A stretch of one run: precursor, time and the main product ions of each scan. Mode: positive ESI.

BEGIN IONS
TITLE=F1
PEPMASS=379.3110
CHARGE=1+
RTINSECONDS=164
379.311 100
298.130 2
253.820 2
182.084 3
150.095 2
136.062 32
106.897 2
END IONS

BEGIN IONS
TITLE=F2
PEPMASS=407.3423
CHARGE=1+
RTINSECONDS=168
407.342 100
303.731 2
136.062 22
105.146 2
89.060 3
END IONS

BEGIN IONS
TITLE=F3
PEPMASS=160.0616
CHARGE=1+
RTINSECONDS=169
138.049 17
137.046 100
119.035 81
END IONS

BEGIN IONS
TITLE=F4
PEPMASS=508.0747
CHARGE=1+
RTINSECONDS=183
502.041 7
375.037 10
358.022 27
357.025 100
340.001 10
329.105 6
152.057 7
115.883 7
114.000 6
99.899 6
END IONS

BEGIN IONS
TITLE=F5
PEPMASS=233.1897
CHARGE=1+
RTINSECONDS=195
233.190 100
217.159 14
188.143 5
168.946 5
154.059 3
130.150 3
120.081 3
81.982 3
END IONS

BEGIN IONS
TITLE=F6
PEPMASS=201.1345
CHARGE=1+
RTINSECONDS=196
178.974 2
150.981 3
149.985 3
144.086 13
143.081 100
134.985 2
132.970 9
131.974 15
128.143 3
END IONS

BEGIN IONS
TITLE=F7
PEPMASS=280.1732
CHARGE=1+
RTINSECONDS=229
280.174 5
263.211 13
121.084 100
120.081 100
85.954 3
END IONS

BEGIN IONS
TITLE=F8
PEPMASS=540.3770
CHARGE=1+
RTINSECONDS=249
506.401 4
505.400 12
482.321 6
464.314 6
342.308 36
341.305 100
310.310 4
242.916 3
109.101 4
77.973 2
END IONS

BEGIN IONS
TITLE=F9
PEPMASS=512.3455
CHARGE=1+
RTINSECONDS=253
506.402 5
505.402 26
463.522 4
454.292 15
451.254 7
437.285 7
436.283 16
393.238 5
314.276 32
313.273 100
313.238 5
284.096 4
206.205 4
190.044 4
155.010 5
101.864 3
END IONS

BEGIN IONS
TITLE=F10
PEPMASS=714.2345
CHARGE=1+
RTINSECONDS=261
386.085 8
385.085 12
341.090 24
340.087 100
295.084 9
294.081 59
276.899 5
264.112 5
222.021 6
220.977 11
210.993 26
206.998 13
192.810 6
183.982 28
179.003 23
165.972 29
143.006 6
83.892 5
END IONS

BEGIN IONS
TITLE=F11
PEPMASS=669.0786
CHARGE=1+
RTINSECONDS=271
398.132 5
397.130 33
329.142 19
312.039 4
226.952 5
177.069 7
176.066 100
158.964 3
90.977 2
END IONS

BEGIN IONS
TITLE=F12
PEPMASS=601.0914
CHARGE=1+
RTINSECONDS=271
398.132 5
397.129 30
329.142 18
177.070 8
176.066 100
END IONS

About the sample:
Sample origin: Homo sapiens
Instrument: Q Exactive
Extract: methanol, then water/methanol 4:1
Clinical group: cystic fibrosis
Treatment: tobramycin
Material: sputum
Method: HILIC positive DDA Q Exactive
Data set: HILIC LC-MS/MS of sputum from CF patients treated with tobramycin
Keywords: Cystic fibrosis, HILIC, Sputum
